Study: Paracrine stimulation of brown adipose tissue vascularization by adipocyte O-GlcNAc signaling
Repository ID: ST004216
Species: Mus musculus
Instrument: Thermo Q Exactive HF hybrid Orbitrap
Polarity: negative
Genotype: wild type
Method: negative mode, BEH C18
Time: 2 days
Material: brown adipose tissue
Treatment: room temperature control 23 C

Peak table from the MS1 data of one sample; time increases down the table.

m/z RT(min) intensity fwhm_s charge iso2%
416.229 7.58 3.6e4 3 - -
448.307 7.58 2.5e4 3 - -
374.255 7.58 1.9e4 7 - -
235.121 7.59 1.8e5 3 1 -
221.155 7.59 1.7e5 4 1 -
297.047 7.59 7.2e4 3 - -
292.192 7.59 3.4e4 4 - -
343.213 7.59 3.3e4 4 - -
84.551 7.59 1.5e4 3 - -
228.160 7.59 1.3e4 5 - -
174.956 7.61 2.9e5 31 - -
219.984 7.61 1.5e5 13 1 34
241.181 7.61 1.2e5 3 1 -
270.207 7.61 9.1e4 4 - -
204.973 7.61 6.9e4 9 1 31
201.150 7.61 6.2e4 4 - -
215.165 7.61 5.6e4 4 - -
96.960 7.61 5.5e4 82 - -
448.161 7.61 3.9e4 4 1 -
152.978 7.61 3.1e4 124 - -
367.213 7.61 2.7e4 4 - -
257.176 7.61 2.6e4 4 - -
107.795 7.61 2.6e4 2 - -
369.195 7.61 2.0e4 3 - -
190.108 7.61 1.9e4 7 - -
307.191 7.61 1.7e4 5 - -
282.207 7.61 1.6e4 2 - -
343.249 7.61 1.5e4 4 - -
391.213 7.61 1.4e4 3 - -
130.087 7.62 1.3e5 163 - -
553.342 7.62 1.1e5 4 1 -
570.334 7.62 6.2e4 3 1 -
507.337 7.62 2.9e4 3 - -
349.202 7.62 1.9e4 5 - -
543.314 7.62 1.6e4 3 - -
575.326 7.62 1.6e4 3 - -
180.034 7.62 1.5e4 6 - -
301.121 7.63 1.3e5 3 1 -
223.028 7.63 1.2e5 3 - -
548.311 7.63 5.5e4 3 1 -
